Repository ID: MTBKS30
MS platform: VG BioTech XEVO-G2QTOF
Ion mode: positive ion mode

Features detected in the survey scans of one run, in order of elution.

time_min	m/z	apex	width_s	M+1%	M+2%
0.07	154.960	1.1e2	2	-	-
0.09	153.126	1.3e2	2	-	-
0.09	156.970	1.2e2	2	-	-
0.09	146.938	1.1e2	1	-	-
0.09	149.930	1.0e2	2	-	-
0.10	223.064	1.1e2	3	-	-
0.10	159.973	1.1e2	2	-	-
0.11	107.952	1.5e2	9	-	-
0.12	118.943	2.9e2	3	-	-
0.12	142.961	2.6e2	5	-	-
0.12	147.931	1.7e2	2	-	-
0.14	148.976	1.1e2	1	-	-
0.15	171.993	1.8e2	3	-	-
0.16	153.124	1.3e2	3	-	-
0.16	113.967	1.7e2	5	-	-
0.16	161.969	1.3e2	3	-	-
0.20	142.122	1.0e2	4	-	-
0.22	159.965	3.0e2	6	-	-
0.22	107.950	1.8e2	7	-	-
0.22	147.934	1.2e2	2	-	-
0.22	158.001	1.5e2	2	-	-
0.23	113.961	2.5e2	2	-	-
0.24	118.940	2.6e2	4	-	-
0.24	154.970	2.0e2	2	-	-
0.24	107.948	1.2e2	4	-	-
0.24	112.954	1.1e2	3	-	-
0.24	184.989	1.4e2	2	-	-
0.25	142.965	1.8e2	1	-	-
0.25	184.981	1.5e2	4	-	-
0.26	158.003	1.9e2	2	-	-
0.26	97.964	1.4e2	2	-	-
0.27	145.931	1.7e2	7	-	-
0.27	182.959	1.8e2	2	-	-
0.27	117.937	1.5e2	3	-	-
0.29	145.927	2.3e2	2	-	-
0.29	186.980	1.0e2	2	-	-
0.30	143.961	3.3e2	4	-	-
0.30	169.977	1.2e2	2	-	-
0.32	154.962	1.2e2	4	-	-
0.32	117.930	1.1e2	5	-	-
0.35	142.961	2.1e2	3	-	-
0.35	163.936	1.4e2	7	-	-
0.35	171.992	1.1e2	5	-	-
0.36	153.128	1.1e2	11	-	-
0.36	159.968	3.0e2	3	-	-
0.37	169.975	1.2e2	2	-	-
0.37	107.955	1.1e2	2	-	-
0.38	184.984	2.2e2	1	-	-
0.38	97.968	2.2e2	5	-	-
0.38	163.940	2.0e2	6	-	-
0.39	163.944	1.5e2	2	-	-
0.41	139.963	1.8e2	3	-	-
0.41	149.931	1.3e2	3	-	-
0.41	186.982	1.3e2	4	-	-
0.41	110.018	1.2e2	1	-	-
0.42	145.957	1.4e2	1	-	-
0.42	184.982	1.3e2	5	-	-
0.43	171.147	1.4e2	2	-	-
0.43	117.935	2.6e2	4	-	-
0.44	202.951	1.2e2	3	-	-
0.44	171.989	1.1e2	3	-	-
0.44	159.967	2.8e2	2	-	-
0.44	145.932	1.2e2	2	-	-
0.45	96.962	1.7e2	8	-	-
0.45	171.996	1.2e2	3	-	-
0.45	145.953	2.0e2	5	-	-
0.46	158.004	1.1e2	4	-	-
0.46	139.967	1.8e2	4	-	-
0.46	159.973	1.3e2	4	-	-
0.47	163.941	2.7e2	4	-	-
0.47	149.928	1.4e2	3	-	-
0.47	107.951	1.1e2	9	-	-
0.51	118.942	2.4e2	8	-	-
0.52	117.933	1.6e2	5	-	-
0.52	171.998	1.2e2	3	-	-
0.52	117.935	2.0e2	2	-	-
0.52	139.962	1.8e2	6	-	-
0.53	163.945	1.4e2	3	-	-
0.53	157.999	1.5e2	2	-	-
0.54	184.985	2.3e2	2	-	-
0.54	158.004	1.0e2	2	-	-
0.54	153.127	1.0e2	7	-	-
0.56	142.957	2.5e2	4	-	-
0.56	96.959	1.9e2	7	-	-
0.56	147.935	1.2e2	2	-	-
0.57	159.964	2.5e2	3	-	-
0.57	118.938	2.2e2	2	-	-
0.57	182.966	1.3e2	3	-	-
0.57	154.967	1.0e2	3	-	-
0.58	182.992	2.1e2	3	-	-
0.58	117.932	1.3e2	7	-	-
0.58	146.933	1.2e2	2	-	-
0.58	113.964	3.4e2	9	-	-
0.58	143.961	2.4e2	7	-	-
0.58	142.962	1.5e2	3	-	-
0.59	161.971	1.4e2	2	-	-
0.59	186.981	1.2e2	5	-	-
0.59	145.926	1.1e2	4	-	-
0.60	143.956	2.4e2	2	-	-
0.60	107.951	1.7e2	7	-	-
0.61	113.967	2.0e2	2	-	-
0.61	163.940	2.8e2	8	-	-
0.63	97.970	2.3e2	5	-	-
0.63	143.955	2.3e2	6	-	-
0.66	113.960	2.3e2	6	-	-
0.66	142.961	2.2e2	4	-	-
0.66	118.940	2.1e2	3	-	-
0.66	96.964	1.5e2	3	-	-
0.67	117.936	1.8e2	5	-	-
0.67	145.929	2.5e2	4	-	-
0.68	184.985	2.0e2	6	-	-
0.68	154.966	1.2e2	5	-	-
0.68	159.959	1.1e2	2	-	-
0.69	139.966	1.7e2	3	-	-
0.71	244.950	1.9e2	4	-	-
0.73	149.949	2.2e2	3	-	-
0.73	100.025	2.2e2	4	-	-
0.73	123.039	1.1e2	4	-	-
0.75	116.985	3.6e2	4	-	-
0.75	66.018	3.2e2	3	-	-
0.75	94.544	2.4e2	3	-	-
0.75	287.960	2.0e2	3	-	-
0.75	83.038	1.6e2	4	-	-
0.89	88.039	1.4e2	8	-	-
0.89	81.034	1.1e2	7	-	-
0.94	99.044	3.2e2	6	-	-
0.94	494.012	2.9e2	6	-	-
0.94	476.167	2.9e2	7	-	-
0.94	186.075	2.7e2	9	-	-
0.94	95.048	2.6e2	4	-	-
0.94	101.021	1.8e2	6	-	-
0.94	159.029	1.2e2	11	-	-
0.94	270.111	1.0e2	6	-	-
0.96	185.126	3.6e2	6	-	-
0.96	306.002	3.3e2	5	-	-
0.96	133.050	2.9e2	6	-	-
0.96	128.070	2.4e2	9	-	-
0.96	324.013	2.3e2	8	-	-
0.96	592.974	1.0e2	6	-	-
0.97	168.990	2.3e2	8	-	-
0.97	380.003	1.9e2	6	-	-
0.97	203.053	1.9e2	7	-	-
0.97	150.079	1.7e2	4	-	-
0.97	293.999	1.2e2	12	-	-
0.97	123.052	1.1e2	8	-	-
0.97	650.204	1.0e2	4	-	-
0.99	605.017	3.5e2	8	-	-
0.99	365.104	1.3e2	6	-	-
1.01	116.074	1.9e2	4	-	-
1.01	161.050	1.5e2	6	-	-
1.01	207.052	1.3e2	8	-	-
1.02	428.031	1.3e2	6	-	-
1.02	496.013	1.2e2	7	-	-
1.03	284.129	2.1e2	3	-	-
1.03	186.106	1.4e2	5	-	-
1.03	620.966	1.1e2	4	-	-
1.03	163.062	1.1e2	5	-	-
1.06	231.965	1.7e2	6	-	-
1.07	334.968	1.9e2	4	-	-
1.07	286.912	1.9e2	6	-	-
1.07	285.913	1.6e2	7	-	-
1.07	241.926	1.5e2	6	-	-
1.08	230.988	3.3e2	4	-	-
1.08	131.033	2.2e2	5	-	-
1.08	186.111	2.0e2	3	-	-
1.08	207.049	1.9e2	5	-	-
1.08	130.046	1.6e2	3	-	-
1.08	128.950	1.6e2	9	-	-
1.08	177.953	2.0e2	2	-	-
1.08	71.012	1.7e2	3	-	-
1.09	150.077	2.3e2	4	-	-
1.09	265.020	1.7e2	8	-	-
1.09	145.046	1.6e2	6	-	-
1.09	231.959	1.5e2	6	-	-
1.10	275.980	2.3e2	3	-	-
1.10	393.987	2.3e2	6	-	-
1.10	202.947	2.1e2	5	-	-
1.10	117.017	1.2e2	7	-	-
1.10	160.101	1.0e2	4	-	-
1.10	394.985	1.1e2	2	-	-
1.10	291.010	1.1e2	2	-	-
1.11	393.982	2.3e2	6	-	-
1.11	229.971	1.9e2	9	-	-
1.12	286.921	3.4e2	4	-	-
1.12	247.044	1.2e2	3	-	-
1.12	89.024	3.5e2	3	-	-
1.12	231.966	2.5e2	2	-	-
1.12	172.060	1.6e2	2	-	-
1.12	335.975	1.4e2	4	-	-
1.13	264.019	1.3e2	3	-	-
1.13	394.991	1.2e2	3	-	-
1.14	177.956	2.0e2	4	-	-
1.14	298.096	1.3e2	2	-	-
1.14	87.042	1.2e2	2	-	-
1.14	154.001	1.1e2	5	-	-
1.14	270.119	1.3e2	4	-	-
1.15	159.945	1.0e2	5	-	-
1.15	113.963	2.8e2	2	-	-
1.15	206.959	1.5e2	6	-	-
1.15	251.069	1.4e2	4	-	-
1.16	95.013	2.7e2	4	-	-
1.16	131.033	1.9e2	5	-	-
1.16	284.137	1.8e2	2	-	-
1.16	259.957	1.3e2	6	-	-
1.16	286.911	1.9e2	2	-	-
1.16	131.036	1.7e2	6	-	-
1.16	162.020	1.7e2	7	-	-
1.16	285.902	1.6e2	3	-	-
1.16	358.937	1.4e2	1	-	-
1.16	113.021	1.3e2	6	-	-
1.16	334.972	1.3e2	2	-	-
1.16	130.966	2.7e2	5	-	-
1.16	356.147	1.7e2	2	-	-
1.16	182.983	1.3e2	4	-	-
1.16	186.995	1.2e2	13	-	-
1.16	104.052	1.0e2	2	-	-
1.17	216.965	1.3e2	4	-	-
1.17	319.979	1.3e2	6	-	-
1.17	277.027	2.0e2	3	-	-
1.17	138.056	1.1e2	3	-	-
1.17	404.993	1.0e2	2	-	-
1.20	171.030	1.6e2	8	-	-
1.20	210.921	1.5e2	5	-	-
1.20	264.018	1.0e2	4	-	-
1.21	72.080	3.6e2	5	-	-
1.21	349.954	1.4e2	7	-	-
1.22	161.041	1.4e2	8	-	-
1.22	134.044	1.3e2	5	-	-
1.22	291.948	1.9e2	4	-	-
1.22	381.069	1.5e2	6	-	-
1.22	310.095	1.4e2	2	-	-
1.23	256.081	3.4e2	6	-	-
1.23	393.992	2.1e2	4	-	-
1.23	128.952	2.1e2	12	-	-
1.23	259.964	1.1e2	5	-	-
1.24	343.916	2.5e2	4	-	-
1.24	335.986	1.8e2	3	-	-
1.24	305.022	1.1e2	6	-	-
1.24	128.950	3.1e2	11	-	-
1.24	379.959	1.6e2	5	-	-
1.24	130.018	1.4e2	4	-	-
1.25	284.132	2.1e2	4	-	-
1.25	140.008	1.7e2	7	-	-
1.25	158.018	1.2e2	5	-	-
1.25	173.966	1.1e2	4	-	-
1.26	101.023	2.2e2	7	-	-
1.26	217.947	1.8e2	7	-	-
1.26	68.996	1.7e2	20	-	-
1.27	115.038	3.3e2	5	-	-
1.27	335.980	2.3e2	6	-	-
1.27	291.964	1.6e2	6	-	-
1.27	343.911	1.4e2	4	-	-
1.27	439.982	1.2e2	4	-	-
1.28	160.060	2.3e2	3	-	-
1.28	307.081	1.7e2	6	-	-
1.28	161.047	1.1e2	6	-	-
1.29	130.086	2.8e2	5	-	-
1.29	128.107	2.3e2	3	-	-
1.29	127.040	1.9e2	6	-	-
1.29	452.985	1.2e2	7	-	-
1.30	160.098	3.4e2	5	-	-
1.30	130.021	3.2e2	7	-	-
1.30	348.070	3.0e2	4	-	-
1.30	287.982	1.9e2	6	-	-
1.30	242.981	1.2e2	6	-	-
1.31	394.992	3.1e2	14	-	-
1.31	409.018	1.4e2	8	-	-
1.31	292.962	1.1e2	6	-	-
1.31	431.937	1.1e2	13	-	-
1.34	189.042	3.1e2	11	-	-
1.34	104.052	3.0e2	6	-	-
1.34	344.929	1.3e2	7	-	-
1.34	172.977	1.1e2	6	-	-
1.36	130.965	2.2e2	17	-	-
1.36	215.020	1.5e2	7	-	-
1.36	246.954	1.2e2	11	-	-
1.37	287.976	1.6e2	10	-	-
1.39	113.963	1.4e2	11	-	-
1.39	290.080	1.4e2	4	-	-
1.39	98.981	1.3e2	11	-	-
1.39	419.960	1.0e2	7	-	-
1.40	180.047	2.8e2	5	-	-
1.40	212.009	1.7e2	12	-	-
1.40	347.970	1.3e2	11	-	-
1.41	130.025	2.6e2	9	-	-
1.41	116.068	1.1e2	7	-	-
1.41	223.062	1.1e2	10	-	-
1.41	287.957	1.1e2	12	-	-
1.41	187.939	1.0e2	15	-	-
1.44	160.097	2.3e2	6	-	-
1.44	263.016	1.8e2	9	-	-
1.44	391.985	1.8e2	9	-	-
1.48	210.057	1.9e2	9	-	-
1.48	335.973	1.2e2	6	-	-
1.48	242.978	1.2e2	11	-	-
1.49	394.979	2.8e2	7	-	-
1.49	215.023	1.6e2	6	-	-
1.49	69.001	1.4e2	8	-	-
1.49	435.968	1.2e2	7	-	-
1.51	87.008	1.3e2	4	-	-
1.52	212.005	1.6e2	7	-	-
1.52	292.961	1.0e2	6	-	-
1.55	287.979	1.6e2	5	-	-
1.55	172.013	1.1e2	9	-	-
1.55	114.055	1.2e2	5	-	-
1.55	391.981	1.1e2	7	-	-
1.56	428.040	1.6e2	4	-	-
1.56	166.085	1.1e2	5	-	-
1.57	176.093	1.6e2	3	-	-
1.57	381.076	1.4e2	6	-	-
1.57	172.099	1.1e2	4	-	-
1.57	148.060	3.0e2	10	-	-
1.57	123.054	2.5e2	5	-	-
1.57	172.063	1.7e2	6	-	-
1.57	189.044	1.5e2	3	-	-
1.58	332.566	2.3e2	7	-	-
1.58	130.970	1.9e2	4	-	-
1.61	102.053	1.1e2	4	-	-
1.61	230.993	3.0e2	4	-	-
1.61	524.060	1.6e2	4	-	-
1.61	245.942	1.4e2	5	-	-
1.61	117.935	1.1e2	3	-	-
1.62	256.127	1.0e2	4	-	-
1.62	115.040	1.4e2	3	-	-
1.62	186.949	1.0e2	5	-	-
1.63	228.966	1.1e2	2	-	-
1.63	84.045	1.6e2	3	-	-
1.63	144.064	1.2e2	1	-	-
1.63	297.081	1.1e2	1	-	-
1.64	182.985	1.6e2	1	-	-
1.64	113.963	1.4e2	2	-	-
1.64	153.129	1.2e2	2	-	-
1.64	335.943	3.1e2	5	-	-
1.64	291.948	2.0e2	2	-	-
1.64	332.567	1.2e2	1	-	-
1.65	127.036	1.2e2	2	-	-
1.65	189.041	2.2e2	3	-	-
1.65	201.954	2.5e2	2	-	-
1.65	277.030	1.9e2	8	-	-
1.65	230.987	1.8e2	3	-	-
1.65	189.036	1.6e2	2	-	-
1.65	263.952	1.4e2	2	-	-
1.66	118.943	1.2e2	2	-	-
1.66	128.949	2.9e2	2	-	-
1.66	130.025	1.8e2	2	-	-
1.66	172.099	1.0e2	1	-	-
1.66	175.025	2.2e2	5	-	-
1.66	291.959	1.1e2	1	-	-
1.67	160.101	1.2e2	2	-	-
1.67	97.969	1.1e2	2	-	-
1.67	393.987	1.3e2	1	-	-
1.67	127.041	1.0e2	2	-	-
1.68	114.971	1.4e2	3	-	-
1.68	136.077	1.2e2	4	-	-
1.68	154.966	1.2e2	1	-	-
1.68	123.054	1.1e2	6	-	-
1.68	114.054	1.4e2	2	-	-
1.68	140.006	1.2e2	1	-	-
1.68	123.046	1.6e2	2	-	-
1.68	169.976	1.3e2	1	-	-
1.69	140.994	1.2e2	2	-	-
1.69	183.083	1.1e2	2	-	-
1.69	143.958	2.0e2	3	-	-
1.69	277.032	1.9e2	2	-	-
1.70	98.987	1.1e2	1	-	-
1.70	191.077	1.0e2	1	-	-
1.70	153.038	1.2e2	2	-	-
1.70	111.010	1.7e2	1	-	-
1.70	175.020	1.1e2	1	-	-
1.71	153.127	1.6e2	2	-	-
1.71	175.028	1.6e2	1	-	-
1.71	332.565	1.2e2	1	-	-
1.72	113.964	2.0e2	1	-	-
1.72	184.986	1.4e2	2	-	-
1.72	186.959	1.5e2	7	-	-
1.72	183.083	1.3e2	1	-	-
1.72	160.097	1.4e2	2	-	-
1.72	169.980	1.1e2	1	-	-
1.72	186.113	3.5e2	2	-	-
1.72	175.023	1.7e2	1	-	-
1.73	182.983	1.8e2	2	-	-
1.73	189.041	1.5e2	1	-	-
1.73	241.152	1.9e2	2	-	-
1.73	115.041	1.5e2	1	-	-
1.73	111.012	1.0e2	4	-	-
1.74	111.006	2.3e2	2	-	-
1.74	186.953	1.4e2	1	-	-
1.74	147.042	1.2e2	1	-	-
1.74	202.948	2.8e2	1	-	-
1.74	158.002	1.2e2	2	-	-
1.74	193.929	1.0e2	2	-	-
1.75	157.017	1.5e2	4	-	-
1.75	176.089	1.4e2	5	-	-
1.75	228.026	1.2e2	2	-	-
1.75	213.978	3.0e2	3	-	-
1.75	319.983	1.8e2	3	-	-
1.75	98.984	1.7e2	5	-	-
1.75	147.045	1.2e2	5	-	-
1.76	230.987	2.5e2	4	-	-
1.76	251.140	2.1e2	8	-	-
